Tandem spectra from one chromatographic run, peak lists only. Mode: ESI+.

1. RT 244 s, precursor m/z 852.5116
850.4953:3 852.5117:100

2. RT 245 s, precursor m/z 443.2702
71.0505:4 85.0289:8 129.0533:4 398.3417:100 399.3432:31 400.3538:31 401.3588:4

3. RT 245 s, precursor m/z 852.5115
852.5122:100 852.9023:2 853.0034:1

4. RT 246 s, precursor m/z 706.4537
706.4526:100

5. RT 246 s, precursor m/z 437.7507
85.0285:9 98.0959:5 129.0541:8 147.0664:4 398.3412:100 399.3460:30 400.3502:6 437.7495:10

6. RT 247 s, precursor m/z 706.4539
129.1013:2 136.0766:1 245.0782:1 704.4432:3 706.4534:100

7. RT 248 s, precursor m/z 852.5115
850.4980:1 852.5117:100

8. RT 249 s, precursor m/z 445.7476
71.0528:3 85.0284:6 145.0498:4 147.0607:3 398.3413:100 399.3439:32 400.3524:6 445.7472:31

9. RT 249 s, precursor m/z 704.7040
86.0984:30 129.1015:100 136.0732:22 201.1183:23 215.1377:82 294.1804:37 302.0939:30 350.1312:29 373.1711:22 401.1670:28

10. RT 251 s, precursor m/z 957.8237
197.0923:13 215.1010:29 270.1469:14 296.1586:31 298.1409:15 314.1702:72 443.2144:100 444.2172:22 542.2847:64 543.2852:18 629.8292:26 630.3297:24 954.5046:54 955.5103:32

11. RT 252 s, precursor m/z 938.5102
894.5200:4 895.5215:2 896.5280:1 936.4963:1 938.5104:100

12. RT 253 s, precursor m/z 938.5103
189.0752:1 380.3289:1 398.3405:1 894.5210:6 895.5254:3 896.5286:1 938.5106:100

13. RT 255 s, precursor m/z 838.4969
838.3618:1 838.4942:100

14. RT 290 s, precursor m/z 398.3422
119.0473:5 396.3235:14 398.3410:100

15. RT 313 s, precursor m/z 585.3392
123.1177:17 159.0652:11 202.1077:6 216.1223:100 217.1239:8 242.1416:7 324.2159:10 331.1837:4 371.2175:20 558.0223:4 585.3362:27

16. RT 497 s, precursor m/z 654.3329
337.0224:14 393.0872:20 469.1209:4 525.1807:25 526.1828:6 581.2433:100 582.2482:32 583.2480:7 637.3059:78 638.3066:28 639.3144:6

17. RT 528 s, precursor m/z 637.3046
271.2027:3 449.1505:24 450.1487:6 581.2441:10 582.2391:3 637.3059:100

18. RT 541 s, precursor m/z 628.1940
223.0625:57 224.0640:12 225.0434:32 266.9986:11 281.0502:14 285.0090:38 299.0601:55 300.0601:18 355.0692:100 356.0710:30 357.0673:16 359.0282:24 371.1010:20 429.0876:15

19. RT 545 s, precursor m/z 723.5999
723.6005:100

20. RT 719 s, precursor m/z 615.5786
173.9876:5 615.5797:100

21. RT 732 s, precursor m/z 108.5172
57.9379:100 88.0060:28 97.0091:25 101.9484:62 102.9533:22 106.0147:30

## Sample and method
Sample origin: Solanum tuberosum
Mass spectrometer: maXis
Preparation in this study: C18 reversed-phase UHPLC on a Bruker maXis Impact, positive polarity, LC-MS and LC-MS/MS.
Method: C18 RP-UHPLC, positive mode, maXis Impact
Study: Food potato 2018
Tags: Food, potato
